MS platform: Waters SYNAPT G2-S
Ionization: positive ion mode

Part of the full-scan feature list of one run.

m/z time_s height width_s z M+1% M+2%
199.990 654 1.5e4 12 - - -
280.091 658 1.8e6 16 1 7 1
221.018 658 7.9e5 16 1 4 -
104.107 658 7.4e5 16 1 4 -
296.065 658 4.4e5 16 1 7 7
236.992 658 7.4e4 16 - - -
184.073 658 3.6e4 12 - - -
795.296 658 7.7e3 21 - - -
283.018 658 6.8e3 12 - - -
365.105 663 6.1e6 17 1 15 3
364.120 663 8.5e5 14 - - -
267.044 663 1.9e5 17 1 7 -
381.078 663 1.7e5 35 1 12 7
305.083 663 1.7e5 17 1 9 -
652.049 663 1.3e5 14 - - -
245.063 663 8.8e4 17 1 8 -
260.026 663 8.2e4 14 - - -
426.989 663 6.5e4 14 - - -
198.974 663 5.4e4 17 - - -
195.003 663 3.3e4 14 - - -
147.002 663 2.1e4 17 - - -
177.013 663 1.9e4 17 - - -
363.088 663 1.3e4 17 - - -
386.100 663 8.8e3 14 - - -
347.093 663 7.6e3 17 - - -
207.023 663 7.5e3 17 - - -
366.131 663 7.5e3 14 - - -
128.953 667 8.9e4 22 - - -
451.098 667 4.4e4 56 1 22 6
380.094 667 3.3e4 22 - - -
104.992 667 2.4e4 21 - - -
681.115 667 2.0e4 26 1 33 -
469.108 667 1.7e4 56 - - -
365.132 667 1.5e4 21 - - -
316.919 667 1.3e4 17 - - -
639.105 667 1.2e4 26 1 32 -
186.995 667 1.1e4 17 - - -
292.959 667 9.9e3 17 - - -
203.052 667 8.6e3 21 - - -
234.917 667 6.7e3 17 - - -
807.296 667 6.3e3 35 1 49 -
681.190 672 1.0e5 30 1 35 9
791.154 672 1.0e5 26 1 37 11
763.268 672 3.2e4 30 1 43 13
661.149 672 1.8e4 38 1 33 -
643.139 672 1.7e4 38 1 36 -
743.226 672 1.7e4 30 1 41 10
725.216 672 1.5e4 35 1 41 19
713.216 672 9.9e3 30 1 37 -
369.212 672 8.3e3 17 - - -
422.125 672 8.2e3 17 - - -
225.034 672 7.5e3 12 - - -
144.927 672 7.2e3 22 - - -
835.180 672 7.1e3 30 1 51 22
186.912 672 6.6e3 26 - - -
807.129 675 7.4e4 38 1 41 -
779.243 675 2.4e4 21 1 39 20
328.110 675 1.8e4 17 - - -
249.046 675 1.4e4 21 - - -
677.123 675 1.1e4 56 - - -
405.146 675 1.1e4 17 - - -
227.064 675 1.0e4 21 - - -
551.186 675 9.8e3 43 1 31 -
357.212 675 9.6e3 21 - - -
348.069 680 1.7e6 12 1 10 -
136.062 680 8.4e5 12 - - -
370.051 680 7.8e5 12 - - -
392.033 680 2.9e5 12 - - -
615.087 680 1.9e5 46 1 29 12
599.113 680 1.5e5 30 1 29 7
697.165 680 7.9e4 51 1 35 15
631.141 680 1.9e4 33 1 27 -
533.175 680 1.1e4 52 1 28 -
741.190 680 1.0e4 51 - - -
119.010 680 7.1e3 56 - - -
345.126 680 6.5e3 16 - - -
611.023 684 1.2e5 12 - - -
684.199 684 9.4e3 98 1 67 -
426.989 688 2.0e5 12 - - -
195.003 688 1.6e5 21 - - -
347.024 688 1.5e5 12 - - -
216.985 688 9.9e4 16 - - -
198.974 688 8.7e4 21 - - -
448.971 688 1.7e4 12 - - -
176.993 688 1.3e4 25 - - -
247.093 688 1.2e4 21 - - -
291.118 688 9.4e3 16 - - -
331.111 688 8.7e3 21 - - -
225.087 688 8.2e3 16 - - -
208.060 688 7.8e3 17 - - -
260.171 693 4.5e4 17 - - -
401.065 693 1.1e4 21 - - -
647.112 693 6.6e3 51 1 40 -
164.930 693 6.3e3 30 - - -
189.160 697 3.5e4 38 1 9 -
401.213 697 2.7e4 26 1 21 -
493.162 697 1.9e4 12 - - -
130.086 697 1.9e4 47 - - -
659.112 697 1.7e4 46 1 29 14
759.208 697 1.5e4 65 - - -
471.180 697 9.9e3 22 - - -
453.169 697 6.8e3 26 - - -
255.134 697 6.6e3 22 - - -
509.136 697 6.6e3 17 - - -
346.040 702 2.6e4 14 - - -
550.125 702 2.0e4 17 1 21 13
256.979 702 1.9e4 12 - - -
198.088 702 1.6e4 17 - - -
162.112 702 1.1e4 47 - - -
142.948 702 1.1e4 25 - - -
572.106 702 9.2e3 21 - - -
137.046 705 3.4e5 12 - - -
234.997 705 3.4e4 17 - - -
524.056 710 3.3e4 16 - - -
322.069 710 2.5e4 17 - - -
758.217 710 7.9e3 149 - - -
428.035 714 8.4e5 12 1 10 -
450.017 714 1.7e5 12 - - -
136.062 714 1.6e5 17 1 5 -
250.093 714 1.4e4 21 - - -
314.963 714 1.1e4 21 - - -
324.044 714 9.7e3 16 - - -
473.142 714 6.9e3 73 - - -
364.121 718 5.1e5 16 1 11 -
380.094 718 4.2e5 12 1 11 8
246.079 718 1.4e4 30 - - -
278.143 718 1.2e4 12 - - -
244.079 718 1.1e4 25 - - -
484.274 718 1.0e4 39 1 35 -
580.136 718 8.9e3 18 - - -
324.128 723 2.3e5 18 1 11 -
342.138 723 2.0e5 18 1 12 -
306.117 723 1.3e5 14 1 12 -
288.107 723 8.3e4 14 - - -
511.095 723 6.4e4 18 - - -
162.076 723 5.6e4 18 - - -
668.156 723 5.5e4 14 - - -
213.123 723 5.4e4 26 - - -
180.087 723 5.3e4 18 - - -
184.073 723 3.7e4 18 - - -
144.066 723 3.2e4 18 - - -
222.097 723 3.1e4 18 - - -
204.086 723 2.2e4 18 - - -
228.086 723 1.7e4 14 - - -
156.065 723 1.6e4 18 - - -
240.086 723 1.3e4 14 - - -
126.055 723 1.2e4 18 - - -
247.094 723 8.0e3 18 - - -
145.050 723 7.9e3 18 - - -
186.076 723 7.7e3 18 - - -
138.055 723 6.8e3 18 - - -
664.169 726 3.5e6 13 1 25 -
566.192 726 2.0e5 13 - - -
702.125 726 8.4e4 18 - - -
283.018 726 6.4e4 14 - - -
112.051 726 3.5e4 30 - - -
130.050 726 2.4e4 18 - - -
664.781 726 2.2e4 30 2 102 -
320.974 726 8.1e3 17 - - -
273.107 726 6.7e3 42 - - -
349.069 731 2.6e4 17 - - -
827.223 731 1.2e4 17 - - -
152.057 735 7.0e5 17 - - -
465.049 735 2.1e4 12 - - -
425.237 735 1.1e4 21 - - -
148.061 735 1.1e4 17 - - -
239.150 740 6.6e4 12 - - -
429.116 740 6.5e4 77 - - -
180.077 740 1.9e4 12 - - -
748.118 740 6.9e3 17 - - -
130.086 744 2.3e4 26 - - -
299.013 744 1.5e4 12 - - -
812.402 744 1.4e4 12 - - -
450.016 744 1.2e4 21 - - -
813.200 744 8.4e3 42 - - -
584.155 744 8.2e3 21 - - -
428.035 748 2.7e5 21 1 10 -
508.000 748 1.6e5 16 - - -
566.192 748 8.0e4 16 - - -
283.018 748 6.7e4 16 - - -
633.231 748 6.0e4 16 - - -
304.160 748 5.8e4 21 - - -
646.158 748 2.7e4 21 - - -
615.220 748 1.6e4 12 - - -
298.992 748 1.5e4 30 - - -
410.023 748 1.3e4 16 - - -
568.185 748 1.3e4 21 - - -
570.236 748 8.9e3 21 1 31 -
671.184 748 7.7e3 21 - - -
272.171 753 1.2e4 42 - - -
348.069 756 4.7e4 17 - - -
651.112 761 3.0e5 21 1 21 16
635.138 761 2.6e5 17 1 20 10
775.208 761 2.2e5 22 1 29 13
486.179 761 9.4e4 17 1 19 -
504.189 761 6.9e4 17 1 19 -
526.171 761 4.9e4 17 - - -
542.145 761 4.6e4 22 - - -
757.197 761 3.7e4 17 - - -
325.112 761 2.6e4 14 - - -
